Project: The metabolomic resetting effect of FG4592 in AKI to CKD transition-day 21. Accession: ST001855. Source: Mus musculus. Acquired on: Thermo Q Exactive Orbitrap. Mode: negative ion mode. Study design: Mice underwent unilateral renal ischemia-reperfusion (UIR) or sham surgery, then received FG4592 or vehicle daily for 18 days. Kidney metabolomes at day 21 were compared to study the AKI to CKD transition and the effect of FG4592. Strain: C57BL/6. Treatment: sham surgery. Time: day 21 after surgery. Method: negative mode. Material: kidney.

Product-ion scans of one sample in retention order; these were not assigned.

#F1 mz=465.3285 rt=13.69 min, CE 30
61.9868 (999), 78.9577 (41), 140.0105 (51), 196.0375 (44), 269.2496 (73), 419.0504 (54), 465.3262 (638)

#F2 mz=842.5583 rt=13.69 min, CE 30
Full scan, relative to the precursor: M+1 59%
78.9572 (42), 152.9948 (54), 168.0426 (73), 224.0691 (60), 255.2334 (167), 277.2173 (56), 279.2335 (118), 281.2493 (571), 282.2523 (49), 293.2131 (999), 294.2164 (57), 295.2290 (57), 301.2182 (41), 307.2295 (79), 319.2279 (85)

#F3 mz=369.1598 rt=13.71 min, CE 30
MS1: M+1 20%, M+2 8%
58.0224 (126), 67.8867 (133), 209.0670 (639), 287.9024 (179), 323.1537 (999), 324.1540 (151)

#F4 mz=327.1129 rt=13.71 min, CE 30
70.0179 (154), 116.0703 (740), 149.0465 (226), 211.1344 (999), 229.1449 (893), 237.0050 (184)

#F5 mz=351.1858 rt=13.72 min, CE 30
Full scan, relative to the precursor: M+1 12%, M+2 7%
88.0390 (367), 147.0836 (141), 191.0679 (121), 307.1233 (920), 308.1232 (134), 335.1548 (999), 336.1555 (128)

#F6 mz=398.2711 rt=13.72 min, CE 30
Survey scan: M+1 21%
88.0390 (999), 267.0550 (50)

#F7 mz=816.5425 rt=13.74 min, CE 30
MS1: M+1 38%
168.0422 (48), 255.2335 (462), 293.2132 (999), 294.2162 (73), 307.2289 (78)

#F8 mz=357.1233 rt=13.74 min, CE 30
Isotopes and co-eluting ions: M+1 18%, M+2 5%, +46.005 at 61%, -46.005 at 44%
179.0194 (999), 180.0197 (101), 197.0303 (362), 311.1186 (69)

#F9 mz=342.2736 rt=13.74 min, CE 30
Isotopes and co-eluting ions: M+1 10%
94.9790 (52), 185.0069 (15), 305.2472 (18), 314.6674 (16), 323.2603 (141), 324.2067 (18), 324.2637 (69), 339.2547 (87), 340.2573 (26), 342.2734 (999)

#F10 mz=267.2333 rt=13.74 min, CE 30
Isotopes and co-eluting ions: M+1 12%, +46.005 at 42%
50.9132 (11), 56.9959 (12), 223.2048 (14), 267.2337 (999)

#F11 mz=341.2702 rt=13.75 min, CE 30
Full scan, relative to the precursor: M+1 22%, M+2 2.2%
94.9788 (17), 163.1115 (9), 164.1159 (7), 183.0116 (10), 323.2049 (16), 323.2600 (54), 339.2551 (48), 341.2703 (999)

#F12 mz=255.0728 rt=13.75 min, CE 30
181.0704 (763), 211.2065 (999)
